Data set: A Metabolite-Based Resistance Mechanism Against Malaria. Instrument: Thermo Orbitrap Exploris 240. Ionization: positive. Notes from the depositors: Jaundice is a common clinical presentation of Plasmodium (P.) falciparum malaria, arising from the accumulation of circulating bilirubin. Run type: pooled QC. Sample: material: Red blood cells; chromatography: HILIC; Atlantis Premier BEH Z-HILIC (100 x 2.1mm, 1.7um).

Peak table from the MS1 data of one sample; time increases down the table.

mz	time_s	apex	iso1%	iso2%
843.8885	947	4.2e5	79	-
799.9439	947	3.2e5	-	-
891.3526	947	2.3e5	-	-
837.2731	947	2.2e5	-	-
798.5780	947	2.0e5	-	-
800.3658	947	2.0e5	-	-
799.7344	947	2.0e5	-	-
758.2509	947	2.0e5	-	-
892.4681	947	1.6e5	-	-
857.4680	948	5.7e5	-	-
893.0565	948	4.5e5	-	-
757.0009	948	4.2e5	-	-
799.4744	948	4.0e5	-	-
887.2896	948	3.7e5	-	-
891.5866	948	3.6e5	-	-
840.7211	948	3.4e5	-	-
798.9984	948	3.0e5	-	-
793.9984	948	2.9e5	-	-
800.4176	948	2.7e5	-	-
889.5271	948	2.6e5	-	-
839.3859	948	2.5e5	-	-
805.4740	948	2.1e5	-	-
756.9495	948	2.1e5	-	-
794.3675	948	1.8e5	-	-
845.9956	948	1.5e5	-	-
843.5548	949	5.8e5	-	-
796.2622	949	5.5e5	-	-
666.0693	949	5.1e5	33	-
796.2100	949	5.0e5	-	-
889.8806	949	5.0e5	-	-
843.4985	949	4.6e5	-	-
838.2186	949	4.2e5	40	100
888.4669	949	3.8e5	-	-
887.2327	949	3.5e5	-	-
756.5504	949	3.3e5	-	-
799.8910	949	2.9e5	-	-
843.2745	949	2.9e5	-	-
846.8290	949	2.8e5	-	-
759.7505	949	2.6e5	-	-
756.4999	949	2.5e5	-	-
503.3178	949	2.4e5	-	-
892.8199	949	2.3e5	-	-
802.3126	949	2.3e5	-	-
93.4821	949	2.2e5	-	-
714.6412	949	2.2e5	-	-
759.7015	949	2.1e5	-	-
886.5255	949	2.1e5	-	-
839.4426	949	2.0e5	103	-
307.0826	949	1.8e5	-	-
836.7201	949	1.7e5	-	-
886.7024	949	1.6e5	-	-
639.6137	949	1.5e5	-	-
98.9940	949	9.6e4	-	-
891.6457	950	5.4e5	-	-
893.2339	950	4.7e5	-	-
889.9979	950	3.7e5	-	-
800.3134	950	3.7e5	-	-
723.3347	950	3.4e5	-	-
890.0576	950	3.3e5	-	-
892.1757	950	3.2e5	-	-
890.1161	950	2.8e5	-	-
850.5580	950	2.7e5	-	-
723.2867	950	2.5e5	-	-
891.4121	950	2.2e5	-	-
93.4697	950	2.2e5	-	-
892.4102	950	2.2e5	-	-
795.5250	950	2.1e5	-	-
886.5880	950	1.9e5	-	-
802.2595	950	1.8e5	-	-
68.2406	950	1.7e5	-	-
98.9613	950	1.6e5	-	-
98.9744	950	1.6e5	-	-
889.5858	951	5.5e5	-	-
890.3524	951	5.3e5	-	-
340.0802	951	4.9e5	-	-
721.1915	951	4.9e5	-	-
838.8881	951	4.8e5	-	-
857.2673	951	4.4e5	-	-
840.2762	951	4.4e5	54	-
779.4258	951	4.2e5	-	-
892.1161	951	3.9e5	-	-
888.2330	951	3.6e5	-	-
889.6447	951	3.5e5	-	-
779.3349	951	3.5e5	-	-
887.4675	951	3.2e5	-	-
779.6997	951	3.2e5	-	-
839.1084	951	3.1e5	111	-
887.9377	951	3.1e5	-	-
844.1076	951	2.9e5	-	-
857.1674	951	2.7e5	99	-
889.1741	951	2.7e5	-	-
798.4730	951	2.5e5	-	-
890.2920	951	2.4e5	-	-
793.2067	951	2.4e5	-	-
797.6839	951	2.3e5	-	-
837.3288	951	2.1e5	-	-
794.2078	951	2.0e5	-	-
887.8219	951	1.9e5	-	-
756.6501	951	1.9e5	-	-
838.4968	951	1.7e5	-	-
885.0547	951	1.6e5	-	-
98.9548	951	1.5e5	-	-
758.5005	951	1.5e5	-	-
892.0568	952	4.2e5	-	-
843.3863	952	3.8e5	-	-
892.2924	952	3.7e5	-	-
892.9957	952	3.5e5	-	-
891.9980	952	3.5e5	-	-
797.8419	952	3.3e5	-	-
896.7618	952	3.0e5	-	-
896.4669	952	3.0e5	-	-
799.6834	952	3.0e5	-	-
170.1171	952	2.8e5	-	-
896.7014	952	2.2e5	-	-
188.1276	952	2.0e5	-	-
896.8182	952	1.9e5	-	-
98.9809	952	1.9e5	-	-
98.9875	952	1.7e5	-	-
98.9678	952	1.6e5	-	-
802.7358	952	1.5e5	-	-
93.4573	952	1.1e5	-	-
842.3322	953	5.7e5	53	-
799.1046	953	5.2e5	-	-
838.9975	953	5.2e5	-	-
840.6665	953	4.8e5	200	-
893.2932	953	4.6e5	59	-
893.1743	953	4.6e5	56	-
843.8333	953	4.4e5	-	-
893.1162	953	4.2e5	68	-
797.5272	953	4.0e5	-	-
888.3506	953	3.9e5	45	-
797.6320	953	3.3e5	-	-
896.6426	953	3.3e5	-	-
846.7185	953	3.2e5	52	-
797.7371	953	3.2e5	-	-
858.4480	953	3.2e5	-	-
800.2082	953	2.9e5	-	-
858.5040	953	2.7e5	-	-
805.7405	953	2.6e5	-	-
886.3480	953	2.5e5	84	-
93.4759	953	2.5e5	-	-
896.4066	953	2.4e5	-	-
845.8858	953	2.3e5	-	-
779.8814	953	2.2e5	-	-
844.8855	953	2.1e5	91	-
842.8871	953	2.0e5	-	-
838.3868	953	2.0e5	243	-
844.7179	953	1.8e5	103	-
93.4636	953	1.7e5	-	-
887.5841	953	1.7e5	80	-
795.7876	953	1.6e5	-	-
88.5796	953	1.4e5	-	-
669.0778	953	1.2e5	-	-
88.5503	953	1.1e5	-	-
889.9394	953	5.9e5	-	-
891.2355	953	5.7e5	69	-
844.4400	953	4.2e5	-	-
838.9421	953	3.9e5	43	-
888.4117	953	3.5e5	-	-
858.3367	953	3.3e5	-	-
887.9958	953	3.0e5	71	-
896.5244	953	3.0e5	-	-
857.7683	953	2.9e5	-	-
813.1095	953	2.9e5	-	-
896.8783	953	2.6e5	-	-
837.2192	953	2.5e5	-	-
756.5993	953	2.3e5	-	-
805.5805	953	2.3e5	-	-
839.2754	953	2.3e5	149	-
888.9390	953	2.3e5	-	-
888.8211	953	2.0e5	-	-
714.7248	953	1.9e5	-	-
772.5039	953	1.9e5	-	-
88.5679	953	1.7e5	-	-
894.4091	953	1.7e5	-	-
772.4539	953	1.6e5	-	-
688.6379	953	1.5e5	-	-
651.1140	953	1.4e5	-	-
799.1578	954	5.8e5	-	-
893.9348	954	5.3e5	-	-
759.5017	954	4.7e5	-	-
759.5515	954	4.7e5	-	-
842.1655	954	4.4e5	-	-
846.7735	954	3.8e5	-	-
846.9409	954	3.1e5	-	-
892.3503	954	3.1e5	-	-
805.6873	954	3.1e5	-	-
891.4683	954	3.1e5	-	-
798.0521	954	2.7e5	-	-
896.3470	954	2.6e5	-	-
846.9964	954	2.5e5	-	-
888.7032	954	2.1e5	-	-
74.0599	954	1.7e5	-	-
795.3669	954	1.6e5	-	-
754.8480	954	1.2e5	-	-
845.3299	954	1.1e5	-	-
838.8304	955	4.8e5	-	-
840.4989	955	4.8e5	-	-
888.2919	955	4.0e5	-	-
842.0546	955	3.9e5	-	-
794.2600	955	2.7e5	-	-
858.1137	955	1.5e5	-	-
794.4723	955	1.3e5	-	-
889.7631	956	5.2e5	-	-
794.7876	956	4.4e5	-	-
837.9958	956	3.8e5	-	-
850.3910	956	3.3e5	-	-
893.6436	956	2.5e5	-	-
721.5730	956	2.4e5	-	-
796.6837	956	2.0e5	-	-
93.4944	956	1.8e5	-	-
801.5739	956	1.7e5	-	-
800.3116	956	1.6e5	-	-
886.5832	956	1.3e5	-	-
899.2295	956	1.1e5	-	-
840.3876	957	5.9e5	-	-
844.2181	957	4.7e5	-	-
891.8239	957	4.2e5	-	-
796.4733	957	3.8e5	-	-
799.9964	957	3.2e5	-	-
846.8849	957	3.1e5	-	-
858.3917	957	3.1e5	-	-
894.2309	957	2.8e5	-	-
802.2060	957	2.5e5	-	-
842.9970	957	2.3e5	-	-
887.5254	957	2.0e5	-	-
847.1054	957	1.9e5	-	-
794.3119	957	1.8e5	-	-
756.4496	957	1.7e5	-	-
835.6602	957	1.6e5	-	-
93.5006	957	1.4e5	-	-
844.3286	958	3.9e5	-	-
838.2739	958	3.5e5	-	-
794.6300	958	3.0e5	-	-
858.1696	958	2.8e5	-	-
843.2199	958	2.3e5	-	-
839.2197	958	2.0e5	105	-
890.2351	958	1.7e5	-	-
796.5790	958	1.5e5	-	-
890.1749	958	1.4e5	-	-
836.9960	958	1.2e5	-	-
300.2010	958	8.8e4	-	-
839.0527	959	4.1e5	-	-
891.2940	959	3.6e5	-	-
842.7765	959	3.5e5	-	-
893.4696	959	2.5e5	-	-
844.0532	959	2.5e5	-	-
893.8177	960	3.7e5	-	-
800.1549	960	3.5e5	-	-
794.8406	960	2.9e5	-	-
844.6622	960	2.9e5	-	-
887.4085	960	2.9e5	-	-
757.7016	960	2.9e5	-	-
891.3519	960	2.5e5	-	-
755.1492	960	1.4e5	-	-
857.5686	961	4.3e5	-	-
779.5172	961	3.8e5	-	-
838.0520	961	3.1e5	-	-
797.8944	961	3.1e5	-	-
837.8300	961	2.0e5	-	-
756.6500	961	1.4e5	-	-
813.3203	961	9.5e4	-	-
759.2006	962	4.0e5	-	-
796.5258	962	3.2e5	-	-
839.1632	962	1.9e5	-	-
892.8791	962	1.9e5	-	-
889.1147	962	1.5e5	-	-
888.9382	963	2.0e5	-	-
888.6455	963	1.8e5	-	-
887.8797	963	1.2e5	-	-
762.2482	963	1.1e5	-	-
793.3656	964	2.0e5	-	-
798.9461	964	1.7e5	-	-
721.0008	964	1.3e5	-	-
721.4302	965	3.4e5	-	-
779.7907	965	3.1e5	-	-
759.0997	965	1.7e5	-	-
805.8462	965	1.6e5	-	-
813.4268	965	1.5e5	-	-
794.0502	965	1.5e5	-	-
858.1141	965	1.2e5	-	-
758.1499	965	2.3e5	-	-
802.5222	965	2.2e5	-	-
837.1623	965	2.1e5	-	-
887.6437	965	1.4e5	-	-
795.8403	965	1.1e5	-	-
893.8768	966	3.1e5	-	-
896.5831	966	2.7e5	-	-
794.1554	966	2.5e5	-	-
793.9980	966	1.9e5	-	-
378.0569	966	1.4e5	-	-
885.5808	966	1.3e5	-	-
61.0395	966	7.9e4	-	-
840.8328	967	2.6e5	-	-
805.5280	967	2.5e5	-	-
759.9467	967	2.4e5	-	-
893.4692	967	2.1e5	-	-
98.9679	967	1.1e5	-	-
759.8500	967	9.3e4	-	-
891.4686	968	2.9e5	-	-
837.3847	968	2.2e5	-	-
813.1623	968	2.2e5	-	-
758.6497	968	1.8e5	-	-
861.1146	968	1.2e5	-	-
858.6133	968	8.7e4	-	-
850.2237	969	3.7e5	-	-
894.0538	969	3.6e5	-	-
721.1441	969	3.3e5	-	-
844.1609	969	2.9e5	-	-
802.3657	969	2.4e5	-	-
799.7351	969	2.1e5	-	-
838.3857	969	2.1e5	-	-
843.0549	969	1.6e5	-	-
857.0648	969	1.5e5	-	-
837.4408	969	1.5e5	-	-
888.8198	969	1.4e5	-	-
845.7169	969	1.2e5	-	-
836.3304	969	8.4e4	-	-
759.4011	970	4.5e5	-	-
850.1698	970	2.2e5	134	-
845.1067	970	2.1e5	-	-
799.0515	970	2.0e5	-	-
758.2001	970	2.0e5	-	-
794.1028	970	1.7e5	-	-
795.4200	970	1.4e5	-	-
889.2335	970	1.2e5	-	-
721.0966	971	2.9e5	-	-
759.7981	971	1.8e5	-	-
838.5535	971	1.7e5	-	-
813.0563	971	1.4e5	-	-
795.6826	971	1.4e5	-	-
840.6102	972	4.8e5	-	-
846.6623	972	2.6e5	-	-
844.8867	972	1.9e5	-	-
795.5788	972	1.7e5	-	-
837.6633	972	1.3e5	-	-
838.8884	973	5.2e5	-	-
843.4424	973	5.1e5	-	-
800.0499	973	3.7e5	-	-
805.6875	973	2.0e5	-	-
889.0558	973	1.3e5	-	-
796.3678	974	5.6e5	-	-
838.1082	974	3.7e5	-	-
844.7192	974	3.6e5	-	-
838.6647	974	3.4e5	-	-
797.6849	974	2.3e5	-	-
837.1082	974	2.3e5	-	-
885.4642	974	2.0e5	-	-
844.9408	974	1.8e5	-	-
888.5292	974	1.8e5	-	-
839.3322	974	1.7e5	-	-
760.3490	974	1.1e5	-	-
848.6144	974	1.1e5	-	-
840.7217	975	3.0e5	-	-
795.9996	975	2.9e5	-	-
186.9806	975	2.0e5	-	-
843.1103	975	1.9e5	-	-
796.5782	975	1.1e5	-	-
792.4184	975	1.1e5	-	-
128.0703	975	7.6e4	-	-
840.4990	976	5.2e5	-	-
721.3351	976	4.4e5	-	-
893.7598	976	2.6e5	-	-
805.7932	976	2.5e5	-	-
759.7015	976	2.4e5	-	-
794.2614	976	2.0e5	-	-
886.3487	976	1.9e5	-	-
836.9956	976	1.8e5	-	-
798.9453	976	2.1e5	-	-
838.3297	976	1.7e5	-	-
887.1730	976	1.5e5	-	-
850.0553	976	1.1e5	-	-
779.2437	976	9.8e4	-	-
839.1646	978	2.6e5	-	-
896.4062	978	1.6e5	-	-
757.7515	978	1.4e5	-	-
887.8200	978	1.4e5	-	-
799.8908	979	3.9e5	-	-
843.9437	979	3.6e5	-	-
888.0560	979	3.2e5	-	-
756.4503	979	2.9e5	-	-
850.1128	979	2.4e5	-	-
839.4425	979	2.2e5	62	-
714.6415	979	2.1e5	-	-
837.3846	979	1.8e5	-	-
758.0498	979	1.3e5	-	-
897.6411	979	1.2e5	-	-
891.2350	980	5.3e5	-	-
805.4773	980	2.9e5	-	-
813.0044	980	2.4e5	-	-
723.4781	980	2.3e5	-	-
839.7205	980	2.1e5	-	-
894.1718	980	2.1e5	-	-
794.3142	980	2.1e5	57	-
850.5582	980	1.9e5	-	-
795.5235	980	1.9e5	-	-
847.6631	980	1.8e5	104	-
846.5505	980	1.6e5	148	-
755.0982	980	1.5e5	-	-
757.7001	980	1.5e5	-	-
